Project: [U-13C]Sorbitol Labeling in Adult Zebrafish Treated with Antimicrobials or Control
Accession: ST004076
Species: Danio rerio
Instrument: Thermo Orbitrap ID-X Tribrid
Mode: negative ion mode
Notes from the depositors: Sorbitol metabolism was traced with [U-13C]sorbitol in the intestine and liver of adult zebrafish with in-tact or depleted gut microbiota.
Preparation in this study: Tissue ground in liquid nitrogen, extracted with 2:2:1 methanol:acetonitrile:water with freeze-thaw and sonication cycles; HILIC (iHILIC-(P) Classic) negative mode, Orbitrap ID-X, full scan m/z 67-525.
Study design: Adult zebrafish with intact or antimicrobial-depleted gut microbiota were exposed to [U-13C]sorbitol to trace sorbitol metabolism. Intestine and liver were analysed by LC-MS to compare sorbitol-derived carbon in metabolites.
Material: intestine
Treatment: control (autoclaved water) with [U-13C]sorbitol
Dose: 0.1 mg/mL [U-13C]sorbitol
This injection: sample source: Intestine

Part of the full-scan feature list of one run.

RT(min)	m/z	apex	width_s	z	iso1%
11.48	162.982	3.5e4	23	-	-
11.49	94.981	4.1e4	4	-	-
11.50	123.902	1.0e5	25	-	-
11.51	89.025	1.2e5	3	1	2
11.52	558.065	3.7e4	8	1	18
11.52	303.095	1.4e4	7	1	9
11.52	255.075	6.4e3	8	-	-
11.53	119.037	1.2e4	19	-	-
11.55	125.900	3.9e4	4	-	-
11.55	75.009	4.3e3	5	-	-
11.56	114.936	2.5e4	9	-	-
11.56	129.019	1.4e4	4	1	8
11.58	125.900	3.4e4	3	-	-
11.59	89.025	1.2e5	5	1	1
11.59	177.040	1.0e4	8	-	-
11.59	148.033	6.7e3	10	1	17
11.59	99.007	6.4e3	2	-	-
11.60	322.045	2.5e4	10	-	-
11.61	221.060	1.3e4	10	1	9
11.62	141.021	1.0e4	3	-	-
11.62	443.046	7.1e3	5	-	-
11.63	421.065	2.8e4	6	1	6
11.63	120.039	1.1e4	4	-	-
11.64	232.011	7.5e4	7	1	2
11.64	120.981	2.1e4	7	-	-
11.64	141.013	6.9e3	4	-	-
11.64	211.025	5.1e3	10	-	-
11.68	67.342	1.4e4	4	-	-
11.68	111.020	6.0e3	9	-	-
11.69	78.960	1.0e4	7	-	-
11.70	445.053	2.6e4	7	-	-
11.70	293.176	1.5e4	27	1	18
11.70	180.030	8.0e3	15	-	-
11.70	612.094	6.6e3	8	1	21
11.70	145.050	4.4e3	44	-	-
11.71	609.084	1.2e5	8	1	17
11.71	304.039	9.0e4	5	-	-
11.71	141.020	2.4e4	5	-	-
11.71	304.540	9.5e3	7	-	-
11.71	96.971	8.7e3	5	-	-
11.71	111.020	6.8e3	3	-	-
11.71	67.454	6.5e3	5	-	-
11.71	631.066	4.5e3	8	1	23
11.72	230.125	5.6e3	11	-	-
11.73	67.342	2.7e4	8	-	-
11.74	628.056	3.3e4	9	1	21
11.74	283.264	8.2e3	48	-	-
11.75	67.342	2.2e4	9	-	-
11.75	305.543	6.0e3	5	-	-
11.75	305.041	4.5e3	7	-	-
11.76	255.233	2.4e4	45	-	-
11.76	143.035	6.9e3	30	-	-
11.76	306.076	5.4e3	46	1	20
11.77	203.104	5.7e4	7	1	6
11.77	241.011	1.8e4	7	1	4
11.77	111.020	6.8e3	8	-	-
11.77	270.101	5.3e3	26	1	15
11.78	78.959	1.2e5	7	-	-
11.79	89.025	1.2e5	4	-	-
11.80	115.040	5.1e3	25	-	-
11.81	89.024	1.3e5	14	-	-
11.81	274.140	5.1e3	16	1	14
11.83	87.009	7.6e3	2	-	-
11.85	145.017	7.8e3	6	-	-
11.86	157.123	1.3e4	50	-	-
11.87	78.959	6.6e4	3	-	-
11.87	202.119	1.5e4	10	-	-
11.87	613.139	4.7e3	8	1	27
11.88	162.982	3.9e4	28	-	-
11.88	448.004	1.4e4	8	1	12
11.88	265.042	1.0e4	7	-	-
11.88	201.025	7.6e3	25	-	-
11.88	112.052	6.3e3	5	-	-
11.88	508.025	4.2e3	8	-	-
11.89	154.014	5.2e3	7	-	-
11.89	121.031	4.3e3	16	-	-
11.90	89.025	1.3e5	2	-	-
11.90	125.900	4.5e4	13	1	1
11.91	182.989	1.1e5	49	-	-
11.91	119.037	1.3e4	15	-	-
11.92	89.024	1.4e5	5	-	-
11.92	155.002	1.2e5	53	-	-
11.92	217.003	3.5e4	43	1	3
11.92	190.035	1.7e4	7	1	7
11.92	116.072	1.5e4	46	-	-
11.92	172.025	1.2e4	7	1	9
11.92	248.973	7.1e3	49	-	-
11.93	88.040	1.1e4	51	-	-
11.93	202.079	6.7e3	44	-	-
11.94	123.902	1.1e5	14	-	-
11.94	68.996	3.7e4	18	-	-
11.94	243.009	7.2e3	51	-	-
11.95	88.041	4.3e3	5	-	-
11.96	141.020	2.3e4	15	-	-
11.96	141.019	2.2e4	10	-	-
11.96	190.037	4.2e3	5	-	-
11.97	94.981	4.6e4	2	-	-
11.97	120.038	2.1e4	13	-	-
11.98	288.132	1.0e5	8	1	6
11.98	121.029	5.4e3	15	-	-
